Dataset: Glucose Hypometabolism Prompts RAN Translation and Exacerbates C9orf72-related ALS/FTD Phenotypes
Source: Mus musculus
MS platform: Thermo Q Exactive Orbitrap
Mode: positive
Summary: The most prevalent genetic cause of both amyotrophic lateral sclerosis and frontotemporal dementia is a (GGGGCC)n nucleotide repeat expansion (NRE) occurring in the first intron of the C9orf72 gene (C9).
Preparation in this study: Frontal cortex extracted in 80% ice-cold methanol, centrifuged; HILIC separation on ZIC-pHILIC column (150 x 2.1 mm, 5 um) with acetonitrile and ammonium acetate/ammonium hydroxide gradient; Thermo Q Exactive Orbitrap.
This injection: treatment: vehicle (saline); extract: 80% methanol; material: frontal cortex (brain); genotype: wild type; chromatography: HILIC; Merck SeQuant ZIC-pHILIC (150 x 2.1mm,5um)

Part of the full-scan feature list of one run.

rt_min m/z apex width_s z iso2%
7.11 114.091 1.0e6 5 - -
7.11 155.046 7.0e5 11 - -
7.16 162.075 3.8e6 5 - -
7.16 212.127 1.4e6 16 1 -
7.18 90.066 5.7e6 5 1 -
7.18 134.075 1.8e6 15 1 -
7.18 265.135 1.1e6 11 1 -
7.20 155.053 1.3e8 16 1 -
7.20 133.071 5.9e7 15 1 1
7.20 287.117 1.2e7 14 1 1
7.20 171.027 5.5e6 12 1 8
7.20 156.050 1.8e6 16 1 -
7.20 102.066 1.7e6 15 1 -
7.20 134.068 8.6e5 14 1 -
7.20 164.091 8.4e5 14 1 -
7.22 90.066 5.6e6 7 1 -
7.22 196.080 1.8e6 17 1 -
7.22 191.124 1.2e6 16 1 -
7.24 83.060 3.6e6 6 - -
7.24 151.086 2.7e6 19 1 -
7.26 162.075 1.3e7 10 1 1
7.26 123.055 1.4e6 40 - -
7.26 114.091 1.2e6 34 - -
7.26 130.049 7.3e5 11 1 -
7.26 136.061 7.2e5 101 - -
7.30 138.054 1.1e7 12 1 -
7.32 90.066 2.7e6 8 - -
7.34 245.160 2.6e6 11 1 -
7.34 145.071 1.7e6 10 1 -
7.34 171.076 1.2e6 11 1 -
7.34 317.128 5.6e5 11 1 -
7.36 185.064 4.1e6 13 1 -
7.38 277.135 8.5e5 16 1 -
7.43 141.065 5.3e6 11 1 -
7.43 299.117 9.8e5 19 1 -
7.47 150.058 6.7e6 4 - -
7.53 244.092 9.9e6 14 1 1
7.53 112.050 4.9e6 14 1 -
7.53 487.176 3.5e6 10 1 4
7.53 205.096 2.4e6 14 - -
7.53 266.073 1.3e6 11 1 -
7.53 188.070 1.1e6 15 1 -
7.53 302.144 6.8e5 11 1 -
7.55 138.091 1.4e6 18 1 -
7.57 150.058 1.7e7 10 1 4
7.57 133.031 1.7e6 11 1 4
7.62 286.103 7.6e5 14 1 -
7.64 150.112 1.1e6 12 1 -
7.64 104.070 1.0e6 30 - -
7.66 83.060 4.5e6 20 - -
7.72 203.138 1.7e6 11 1 3
7.74 263.156 2.5e6 13 1 -
7.74 81.044 1.1e6 6 - -
7.74 74.096 5.5e5 30 - -
7.76 282.118 2.3e6 17 1 -
7.76 431.181 2.3e6 13 1 -
7.76 206.101 1.7e6 13 1 -
7.76 176.127 6.6e5 12 1 -
7.78 227.085 8.3e7 19 1 1
7.78 205.103 8.1e7 12 1 1
7.78 145.071 2.3e7 12 1 1
7.78 133.071 1.3e7 12 1 1
7.78 243.059 7.3e6 17 1 7
7.78 228.082 1.8e6 18 - -
7.78 409.199 1.7e6 11 1 -
7.78 104.070 1.3e6 24 1 3
7.78 116.045 1.2e6 12 1 -
7.78 90.066 6.0e5 11 - -
7.78 102.066 5.6e5 12 - -
7.82 148.096 7.4e5 18 1 -
7.84 130.086 3.7e6 14 1 -
7.84 217.103 5.2e5 13 1 -
7.92 83.060 4.1e6 25 - -
7.92 74.096 7.6e5 20 1 -
7.92 144.982 6.0e5 78 1 49
7.96 114.091 1.1e6 19 - -
8.00 187.107 9.8e5 12 1 -
8.00 132.101 9.3e5 14 - -
8.02 123.055 1.3e6 18 - -
8.02 166.086 8.4e5 6 - -
8.02 160.096 7.8e5 6 1 -
8.04 182.117 2.3e6 43 1 -
8.06 118.086 1.9e7 11 1 1
8.06 159.112 6.7e5 16 1 6
8.08 241.154 3.6e6 16 1 1
8.08 72.081 7.0e5 12 1 -
8.10 198.088 3.7e6 10 1 1
8.10 212.094 2.9e6 104 - -
8.10 123.055 1.3e6 8 - -
8.10 160.096 1.2e6 8 1 -
8.12 116.070 1.1e8 11 1 -
8.12 277.135 6.9e6 12 1 1
8.12 117.073 6.6e6 11 1 1
8.12 203.138 6.7e5 12 1 -
8.14 299.117 2.1e7 12 1 1
8.14 170.092 4.7e6 23 1 1
8.14 284.098 2.8e6 14 1 -
8.14 315.091 1.8e6 12 1 7
8.14 194.117 1.6e6 24 1 -
8.14 152.056 1.4e6 14 1 2
8.14 166.086 1.2e6 16 1 -
8.14 157.097 1.1e6 11 1 -
8.14 70.065 9.3e5 11 1 -
8.14 88.075 6.2e5 7 - -
8.16 104.107 2.2e7 5 - -
8.16 124.086 7.2e5 33 1 -
8.18 231.169 3.7e6 10 1 -
8.18 116.067 5.7e5 8 - -
8.20 164.091 1.3e6 13 1 -
8.20 219.097 1.0e6 11 1 -
8.20 306.079 9.2e5 17 - -
8.22 168.101 4.6e6 17 1 -
8.22 88.075 7.3e5 12 1 -
8.22 222.054 6.9e5 169 1 -
8.24 229.154 2.0e6 11 1 -
8.26 123.055 1.3e6 12 - -
8.26 181.028 1.3e6 153 1 -
8.26 241.078 5.8e5 12 1 -
8.28 104.107 1.1e8 9 - -
8.30 148.113 8.7e5 42 1 -
8.30 190.143 5.4e5 12 1 -
8.34 105.110 6.4e6 16 - -
8.36 114.066 1.8e6 15 - -
8.36 143.081 6.8e5 11 1 -
8.38 371.149 2.6e6 10 1 -
8.38 114.091 1.2e6 36 - -
8.40 104.070 9.8e5 23 - -
8.44 83.060 3.3e6 24 - -
8.44 81.044 1.0e6 78 - -
8.46 160.133 2.7e7 7 1 1
8.46 161.136 2.3e6 7 1 -
8.48 162.112 2.8e8 8 1 1
8.48 146.117 3.5e7 7 1 -
8.48 211.068 1.1e6 8 1 -
8.48 163.109 9.3e5 8 1 19
8.50 182.117 8.1e5 6 - -
8.52 168.101 1.5e7 6 1 -
8.52 194.117 1.0e6 7 - -
8.52 189.086 7.5e5 10 - -
8.54 104.103 1.9e6 5 1 3
8.57 265.211 8.2e5 5 - -
8.59 104.107 3.1e8 12 1 -
8.59 105.104 1.2e6 11 1 -
8.59 270.201 1.0e6 5 - -
8.59 207.206 9.8e5 5 - -
8.69 182.080 7.5e6 14 1 1
8.69 114.091 1.1e6 6 - -
8.69 136.075 9.3e5 12 1 -
8.69 165.054 6.2e5 14 1 -
8.69 104.070 5.3e5 6 - -
8.71 122.081 2.8e6 5 - -
8.71 132.101 1.1e6 75 - -
8.71 265.111 7.0e5 17 1 5
8.73 86.096 9.3e5 5 - -
8.75 139.050 1.6e6 4 - -
8.81 161.091 4.5e6 13 1 1
8.81 86.096 3.9e6 5 - -
8.81 173.091 6.0e5 11 1 -
8.85 187.036 2.3e6 9 1 1
8.85 130.159 1.5e6 240 - -
8.85 134.117 6.0e5 29 1 -
8.88 139.050 1.5e7 11 1 -
8.88 170.092 7.8e6 13 1 -
8.88 118.086 4.4e6 16 1 -
8.90 175.107 3.7e6 11 1 1
8.90 244.128 6.8e5 13 1 -
8.92 86.096 5.8e6 18 1 -
8.94 83.060 2.4e6 13 - -
8.94 185.064 1.1e6 13 1 -
8.96 157.060 1.4e6 6 1 -
8.96 123.055 1.2e6 32 - -
8.96 144.982 8.9e5 40 1 45
8.96 105.042 7.9e5 44 - -
9.00 106.086 1.8e6 5 - -
9.02 84.081 6.1e5 19 1 -
9.04 106.086 8.0e6 4 - -
9.04 104.070 1.6e6 33 1 2
9.04 171.112 8.2e5 39 - -
9.07 385.127 1.3e6 11 1 4
9.09 176.091 3.6e6 10 1 1
9.11 252.143 6.7e5 13 1 -
9.17 126.102 1.6e6 19 1 -
9.21 88.075 9.9e5 10 1 -
9.26 106.086 3.4e7 15 1 -
9.26 114.091 1.0e6 39 - -
9.26 166.053 9.0e5 9 1 4
9.28 219.097 1.4e6 8 1 -
9.28 184.063 5.8e5 14 - -
9.30 198.088 6.8e5 7 1 -
9.32 83.060 3.4e6 19 - -
9.34 280.091 5.0e6 10 1 2
9.34 336.086 1.3e6 6 1 -
9.34 90.055 8.5e5 5 - -
9.34 296.065 7.6e5 8 1 -
9.36 132.076 4.1e8 5 - -
9.36 114.066 2.3e6 57 - -
9.36 537.193 1.9e6 6 1 -
9.36 258.123 7.5e5 10 - -
9.36 362.082 6.4e5 8 1 -
9.38 515.211 3.9e6 7 1 4
9.38 258.098 7.4e5 11 - -
9.40 646.279 1.0e6 6 1 -
9.40 132.066 8.2e5 8 - -
9.40 668.262 6.0e5 5 1 -
9.42 258.109 1.3e8 13 1 1
9.44 132.076 7.2e8 5 - -
9.44 389.178 1.4e7 11 1 2
9.44 83.060 3.2e6 17 - -
9.44 542.228 6.2e5 7 1 -
9.46 520.247 1.2e6 11 1 -
9.46 651.315 1.0e6 8 1 -
9.52 132.069 2.5e6 17 - -
9.52 132.066 1.1e6 10 - -
9.54 787.421 7.6e5 11 1 -
9.54 809.401 5.4e5 13 1 -
9.56 132.076 9.9e8 23 1 -
9.56 263.145 1.3e8 16 1 1
9.56 133.079 4.2e7 24 1 1
9.56 133.073 1.0e7 28 1 -
9.56 525.283 8.1e6 11 1 4
9.56 264.142 2.4e6 14 - -
9.56 416.196 1.2e6 14 1 -
9.56 136.047 1.0e6 18 - -
9.56 656.352 1.0e6 11 1 -
9.56 394.214 8.8e5 10 - -
9.58 154.058 3.9e6 19 - -
9.58 285.127 1.8e6 18 1 -
9.58 547.265 5.4e5 13 1 -
9.58 170.032 5.3e5 16 - -
9.60 129.065 5.1e6 6 1 -
9.60 132.083 2.4e6 28 - -
9.60 263.133 8.0e5 12 - -
9.62 132.071 6.3e6 18 - -
9.64 90.055 7.3e6 14 - -
9.66 129.065 7.3e6 12 1 -
9.66 83.060 2.6e6 21 - -
9.68 114.066 1.4e7 53 1 -
9.68 120.065 4.0e6 5 - -
9.68 276.143 1.8e6 11 1 -
9.68 132.086 1.0e6 17 - -
9.70 230.095 1.9e6 13 1 -
9.70 132.101 6.9e5 5 - -
9.72 83.060 2.4e6 5 - -
9.72 190.129 8.2e5 8 - -
9.72 132.060 5.7e5 10 - -
9.74 90.055 1.6e7 11 1 1
9.74 163.132 3.8e6 164 - -
9.74 217.129 1.1e6 18 1 -
9.76 120.065 9.2e6 7 1 -
9.76 131.081 7.7e5 12 - -
9.76 343.163 7.0e5 14 - -
9.76 102.055 5.2e5 12 - -
9.78 361.163 7.8e5 13 1 -
9.80 104.107 1.0e6 10 - -
9.86 146.092 6.2e6 11 1 -
9.86 123.055 1.2e6 37 - -
9.86 104.107 1.0e6 17 - -
9.92 247.057 1.7e6 10 1 -
9.92 130.050 9.1e5 4 - -
9.94 248.112 1.5e6 9 1 -
9.96 104.070 9.3e6 4 1 -
9.98 87.044 1.4e6 4 - -
9.98 144.982 6.2e5 16 - -
10.00 169.058 4.0e6 5 1 -
10.00 133.073 3.3e6 8 - -
10.00 118.086 1.2e6 27 - -
10.02 156.076 1.4e7 18 1 1
10.04 176.102 6.8e6 10 1 -
10.04 84.044 1.4e6 4 - -
10.04 190.118 5.5e5 8 - -
10.08 128.017 5.0e6 5 - -
10.08 147.081 2.7e6 12 - -
10.08 147.084 1.4e6 13 - -
10.08 104.066 8.8e5 7 - -
10.08 130.053 6.5e5 15 - -
10.08 130.043 6.0e5 12 - -
10.10 101.071 1.8e6 14 1 -
10.10 114.091 1.4e6 97 - -
10.12 147.076 4.6e8 14 1 1
10.12 130.049 1.2e8 13 1 1
10.12 148.079 2.6e7 14 1 1
10.12 171.076 1.3e7 13 1 -
10.12 131.053 6.2e6 13 1 -
10.12 148.073 3.6e6 14 1 -
10.12 84.044 2.6e6 6 1 -
10.12 293.144 1.6e6 12 1 -
10.12 543.173 1.0e6 8 1 -
10.14 86.060 1.3e7 12 1 -
10.14 128.070 3.6e6 12 - -
10.14 104.067 1.4e6 9 - -
10.14 104.066 1.3e6 11 - -
10.14 108.011 6.7e5 6 - -
10.14 500.167 5.7e5 9 - -
10.16 229.084 2.6e6 11 1 -
10.16 272.090 2.3e6 11 1 -
10.16 397.104 9.2e5 11 - -
10.16 130.054 7.8e5 14 1 -
10.16 147.085 7.1e5 9 - -
10.16 127.086 5.7e5 20 - -
10.16 147.064 5.3e5 9 - -
10.18 104.070 2.1e8 14 1 -
10.18 87.044 1.6e7 12 1 -
10.18 105.073 1.0e7 19 1 -
10.18 522.118 4.9e6 9 1 14
10.18 647.132 1.8e6 9 1 24
10.18 772.146 9.8e5 8 1 32
10.18 130.044 7.7e5 8 - -
10.20 479.112 2.1e6 9 1 13
10.20 604.127 1.1e6 9 1 20
10.20 108.011 9.9e5 9 - -
10.20 729.140 6.1e5 8 1 -
10.22 126.021 3.3e8 13 1 5
10.22 251.035 3.3e7 11 1 9
10.22 376.049 6.8e6 8 1 15
10.22 501.064 3.7e6 8 1 19
10.22 626.078 2.2e6 8 1 24
10.22 127.018 1.2e6 14 - -
10.24 167.048 3.3e7 13 1 5
10.24 143.048 1.7e7 13 1 4
10.24 127.025 7.7e6 13 - -
10.24 127.021 2.5e6 13 - -
10.24 518.090 1.6e6 8 1 18
10.24 393.076 1.1e6 8 - -
10.26 148.003 1.3e6 19 - -
10.28 87.044 1.3e7 13 - -
10.28 86.060 8.9e6 8 - -
10.28 170.057 1.0e6 13 - -
10.30 310.112 2.6e6 12 1 1
10.30 104.074 1.2e6 12 - -
10.30 274.091 7.0e5 12 1 -
10.30 292.101 5.5e5 12 - -
10.32 132.101 6.8e5 36 - -
10.34 163.132 4.1e6 35 - -
10.36 574.092 1.8e6 12 1 5
10.38 132.101 7.0e5 10 - -
10.40 664.113 5.2e6 13 1 6
10.40 163.132 4.3e6 7 - -
10.42 118.061 6.6e6 7 1 -
10.44 133.060 5.6e6 12 1 -
10.44 144.982 7.7e5 13 - -
10.46 123.055 2.3e6 36 1 -
10.46 315.157 5.3e5 35 - -
10.48 227.113 1.5e7 12 1 1
10.48 76.039 2.0e6 12 1 -
10.50 233.112 7.8e5 11 1 -
10.52 83.060 3.0e6 41 - -
10.52 105.074 2.5e6 8 - -
10.52 144.982 9.3e5 8 1 38
10.52 81.044 9.2e5 28 - -
10.52 198.052 8.1e5 11 - -
10.54 216.062 2.2e7 12 1 1
10.54 431.117 6.3e5 8 1 -
10.56 238.044 1.1e6 11 1 -
10.58 399.143 5.0e6 12 1 4
10.60 261.143 8.0e6 10 1 1
10.64 156.076 2.2e7 13 1 1
10.64 223.118 1.6e6 10 1 -
10.66 241.128 4.6e7 11 1 1
10.66 83.060 3.3e6 10 - -
10.66 159.076 2.8e6 8 1 -
10.66 110.071 9.5e5 10 1 5
10.66 242.125 6.8e5 11 - -
10.68 106.049 1.2e7 11 1 1
10.68 176.102 1.1e7 8 1 -
10.68 118.086 1.2e6 35 - -
10.70 426.046 2.5e6 14 1 -
10.70 637.132 5.7e5 10 1 -
10.72 559.156 3.7e6 13 1 4
10.72 184.079 1.9e6 15 - -
10.72 184.059 8.2e5 13 - -
10.74 262.049 2.1e7 15 - -
10.74 591.100 1.3e6 13 1 -
10.74 184.084 1.3e6 14 - -
10.74 264.046 7.2e5 14 - -
10.74 263.048 6.4e5 15 - -
10.74 348.091 6.2e5 14 - -
10.76 185.070 1.8e6 7 - -
10.76 166.026 5.3e5 12 - -
10.78 531.134 1.9e7 11 1 4
10.78 83.060 3.6e6 7 1 -
10.78 695.130 2.6e6 11 1 -
10.80 184.073 4.8e8 13 1 1
10.80 348.069 1.0e8 14 1 2
10.80 367.138 8.1e6 11 1 2
10.80 124.999 9.3e5 14 - -
10.80 395.159 6.4e5 13 1 -
10.80 263.053 6.2e5 17 - -
10.82 136.061 2.3e6 17 - -
10.82 370.050 9.6e5 17 - -
10.84 206.054 7.1e5 18 - -
10.88 251.068 5.5e5 11 - -
10.90 104.070 4.2e6 11 - -
10.90 123.055 1.3e6 6 - -
10.92 232.128 1.1e7 11 1 1
10.92 655.151 7.0e5 10 1 -
10.94 491.155 1.5e6 12 1 4
10.96 163.132 4.0e6 6 - -
10.96 81.044 8.2e5 22 - -
10.98 148.060 2.1e6 4 - -
10.98 132.101 7.2e5 23 - -
